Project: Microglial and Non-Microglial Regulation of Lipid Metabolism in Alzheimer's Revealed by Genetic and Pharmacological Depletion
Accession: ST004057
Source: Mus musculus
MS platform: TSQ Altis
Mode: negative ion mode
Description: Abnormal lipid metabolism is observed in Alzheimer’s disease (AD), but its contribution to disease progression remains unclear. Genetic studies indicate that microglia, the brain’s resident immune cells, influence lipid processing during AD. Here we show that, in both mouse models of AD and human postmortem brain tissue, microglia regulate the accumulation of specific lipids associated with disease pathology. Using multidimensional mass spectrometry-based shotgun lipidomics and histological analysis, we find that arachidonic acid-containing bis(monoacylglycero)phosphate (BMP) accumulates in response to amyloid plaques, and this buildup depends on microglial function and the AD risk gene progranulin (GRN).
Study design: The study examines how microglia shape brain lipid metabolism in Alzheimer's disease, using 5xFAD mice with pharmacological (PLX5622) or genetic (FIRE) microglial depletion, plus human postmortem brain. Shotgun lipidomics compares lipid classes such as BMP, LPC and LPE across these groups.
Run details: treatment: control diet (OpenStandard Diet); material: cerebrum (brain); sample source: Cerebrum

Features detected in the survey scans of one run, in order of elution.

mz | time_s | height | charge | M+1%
629.4 | 2 | 7.3e4 | - | -
989.5 | 2 | 3.5e4 | - | -
983.6 | 3 | 6.4e4 | - | -
677.2 | 3 | 6.0e4 | - | -
725.4 | 3 | 4.8e4 | - | -
723.3 | 3 | 7.3e4 | - | -
960.4 | 3 | 5.2e4 | - | -
917.4 | 3 | 3.7e4 | - | -
957.2 | 3 | 3.4e4 | - | -
864.5 | 4 | 2.8e5 | 1 | 49
860.7 | 4 | 2.0e5 | - | -
866.5 | 4 | 1.7e5 | - | -
826.6 | 4 | 1.6e5 | - | -
870.4 | 4 | 1.2e5 | - | -
854.4 | 4 | 1.1e5 | - | -
859.5 | 4 | 1.1e5 | - | -
856.5 | 4 | 9.6e4 | - | -
828.6 | 4 | 8.2e4 | - | -
991.2 | 4 | 7.4e4 | - | -
609.3 | 4 | 6.7e4 | - | -
634.2 | 4 | 6.7e4 | - | -
666.4 | 4 | 6.3e4 | - | -
803.1 | 4 | 4.8e4 | - | -
995.5 | 4 | 4.7e4 | - | -
916.1 | 4 | 3.7e4 | - | -
933.3 | 4 | 3.3e4 | - | -
872.2 | 4 | 3.1e4 | - | -
779.0 | 4 | 7.9e4 | - | -
713.9 | 4 | 6.9e4 | - | -
947.7 | 4 | 4.5e4 | - | -
937.4 | 4 | 4.4e4 | - | -
975.4 | 4 | 2.7e4 | - | -
620.7 | 5 | 6.3e4 | - | -
677.8 | 5 | 6.2e4 | - | -
716.1 | 5 | 5.8e4 | - | -
625.0 | 5 | 5.5e4 | - | -
913.8 | 5 | 4.7e4 | - | -
951.5 | 5 | 4.6e4 | - | -
946.7 | 5 | 4.5e4 | - | -
777.0 | 5 | 4.1e4 | - | -
942.6 | 5 | 7.3e4 | 1 | 82
573.1 | 5 | 6.2e4 | - | -
644.9 | 5 | 4.9e4 | - | -
585.4 | 5 | 4.7e4 | - | -
668.7 | 5 | 4.0e4 | - | -
657.4 | 6 | 1.0e5 | - | -
911.7 | 6 | 7.9e4 | - | -
697.8 | 6 | 7.4e4 | - | -
952.6 | 6 | 6.9e4 | - | -
662.1 | 6 | 6.8e4 | - | -
880.1 | 6 | 6.7e4 | - | -
589.3 | 6 | 6.2e4 | - | -
614.2 | 6 | 5.2e4 | - | -
635.5 | 6 | 4.4e4 | - | -
919.9 | 6 | 3.9e4 | - | -
907.4 | 6 | 3.8e4 | - | -
610.2 | 6 | 3.3e4 | - | -
531.2 | 6 | 8.1e4 | - | -
676.0 | 6 | 6.4e4 | - | -
604.6 | 6 | 6.1e4 | - | -
663.8 | 6 | 5.1e4 | - | -
972.8 | 6 | 4.9e4 | - | -
902.3 | 6 | 4.6e4 | - | -
978.0 | 6 | 3.8e4 | - | -
991.5 | 6 | 3.0e4 | - | -
506.6 | 7 | 8.8e4 | - | -
646.5 | 7 | 8.8e4 | - | -
500.5 | 7 | 8.6e4 | - | -
666.9 | 7 | 8.3e4 | 1 | 52
733.1 | 7 | 7.3e4 | - | -
822.1 | 7 | 7.2e4 | - | -
863.9 | 7 | 7.2e4 | - | -
634.9 | 7 | 7.1e4 | - | -
600.0 | 7 | 6.8e4 | - | -
611.2 | 7 | 5.7e4 | - | -
649.1 | 7 | 5.7e4 | - | -
925.8 | 7 | 5.2e4 | - | -
753.8 | 7 | 5.1e4 | - | -
861.3 | 7 | 4.6e4 | - | -
916.7 | 7 | 4.4e4 | - | -
620.3 | 7 | 3.6e4 | - | -
998.7 | 7 | 2.4e4 | - | -
599.4 | 7 | 2.4e5 | - | -
598.3 | 7 | 1.0e5 | - | -
590.4 | 7 | 8.0e4 | - | -
591.4 | 7 | 7.8e4 | - | -
592.2 | 7 | 7.6e4 | - | -
811.5 | 7 | 7.6e4 | - | -
731.9 | 7 | 7.1e4 | - | -
594.3 | 7 | 7.1e4 | - | -
683.1 | 7 | 6.6e4 | - | -
706.5 | 7 | 6.1e4 | - | -
936.4 | 7 | 6.0e4 | - | -
899.5 | 7 | 6.0e4 | - | -
608.4 | 7 | 5.7e4 | - | -
597.4 | 7 | 5.6e4 | - | -
922.0 | 7 | 4.6e4 | - | -
935.1 | 8 | 7.7e4 | - | -
624.3 | 8 | 7.3e4 | - | -
519.3 | 8 | 7.3e4 | - | -
961.5 | 8 | 6.9e4 | - | -
643.8 | 8 | 6.9e4 | - | -
638.2 | 8 | 6.3e4 | - | -
733.5 | 8 | 6.1e4 | - | -
616.5 | 8 | 5.9e4 | - | -
758.3 | 8 | 5.7e4 | - | -
829.8 | 8 | 5.3e4 | - | -
506.3 | 8 | 5.2e4 | - | -
958.6 | 8 | 5.0e4 | - | -
985.1 | 8 | 4.6e4 | - | -
922.9 | 8 | 4.4e4 | - | -
930.2 | 8 | 4.0e4 | 1 | 74
949.9 | 8 | 3.8e4 | - | -
948.2 | 8 | 3.7e4 | - | -
929.0 | 8 | 2.8e4 | - | -
751.2 | 8 | 8.7e4 | - | -
986.2 | 8 | 8.5e4 | 1 | 46
616.0 | 8 | 6.1e4 | - | -
596.3 | 8 | 5.9e4 | - | -
901.4 | 8 | 5.8e4 | - | -
509.7 | 8 | 4.4e4 | - | -
997.3 | 8 | 4.4e4 | - | -
636.7 | 9 | 8.7e4 | - | -
707.9 | 9 | 6.0e4 | - | -
921.3 | 9 | 5.9e4 | - | -
662.9 | 9 | 5.7e4 | - | -
897.0 | 9 | 3.7e4 | - | -
996.8 | 9 | 2.3e4 | - | -
672.9 | 9 | 1.1e5 | - | -
780.8 | 9 | 9.2e4 | - | -
619.9 | 9 | 9.0e4 | - | -
927.6 | 9 | 7.6e4 | - | -
804.0 | 9 | 7.3e4 | - | -
523.8 | 9 | 7.2e4 | - | -
911.3 | 9 | 6.0e4 | - | -
955.5 | 9 | 5.5e4 | - | -
974.3 | 9 | 5.5e4 | - | -
932.4 | 9 | 4.5e4 | - | -
999.5 | 9 | 4.4e4 | - | -
958.0 | 9 | 3.4e4 | - | -
701.1 | 10 | 7.2e4 | - | -
723.0 | 10 | 6.9e4 | - | -
755.8 | 10 | 6.9e4 | - | -
633.3 | 10 | 6.3e4 | - | -
948.6 | 10 | 5.6e4 | - | -
830.9 | 10 | 5.6e4 | - | -
898.6 | 10 | 5.4e4 | - | -
980.2 | 10 | 5.4e4 | - | -
872.4 | 10 | 4.6e4 | - | -
871.7 | 10 | 4.4e4 | - | -
672.1 | 10 | 4.3e4 | - | -
869.2 | 10 | 2.8e4 | - | -
704.3 | 10 | 8.5e4 | - | -
528.5 | 10 | 6.3e4 | - | -
989.6 | 10 | 5.6e4 | - | -
733.7 | 10 | 5.5e4 | - | -
632.0 | 10 | 5.4e4 | - | -
921.7 | 10 | 4.6e4 | - | -
998.0 | 10 | 4.2e4 | - | -
940.3 | 10 | 3.2e4 | - | -
739.5 | 11 | 7.2e4 | - | -
818.2 | 11 | 7.1e4 | - | -
588.4 | 11 | 6.6e4 | - | -
742.9 | 11 | 6.2e4 | - | -
605.0 | 11 | 6.1e4 | - | -
610.2 | 11 | 6.0e4 | - | -
970.5 | 11 | 5.4e4 | - | -
606.1 | 11 | 5.4e4 | - | -
500.1 | 11 | 4.2e4 | - | -
939.0 | 11 | 4.0e4 | - | -
518.6 | 11 | 9.9e4 | - | -
887.5 | 11 | 9.9e4 | - | -
880.3 | 11 | 8.4e4 | 1 | 48
894.5 | 11 | 8.3e4 | - | -
814.1 | 11 | 7.7e4 | - | -
653.0 | 11 | 7.6e4 | - | -
695.3 | 11 | 7.1e4 | - | -
786.1 | 11 | 6.7e4 | - | -
589.7 | 11 | 6.3e4 | - | -
956.2 | 11 | 6.2e4 | - | -
917.1 | 11 | 5.7e4 | - | -
916.2 | 11 | 5.6e4 | - | -
955.2 | 11 | 5.2e4 | - | -
851.2 | 11 | 5.2e4 | - | -
859.2 | 11 | 5.1e4 | - | -
670.0 | 11 | 4.1e4 | - | -
903.3 | 11 | 2.4e4 | - | -
747.3 | 12 | 1.2e5 | - | -
694.8 | 12 | 9.8e4 | - | -
698.5 | 12 | 9.2e4 | - | -
798.3 | 12 | 8.0e4 | - | -
903.7 | 12 | 8.0e4 | - | -
685.2 | 12 | 7.7e4 | - | -
743.8 | 12 | 7.7e4 | - | -
621.4 | 12 | 7.4e4 | - | -
718.9 | 12 | 7.4e4 | - | -
675.3 | 12 | 7.1e4 | - | -
820.0 | 12 | 7.1e4 | - | -
906.2 | 12 | 6.7e4 | - | -
890.2 | 12 | 5.8e4 | - | -
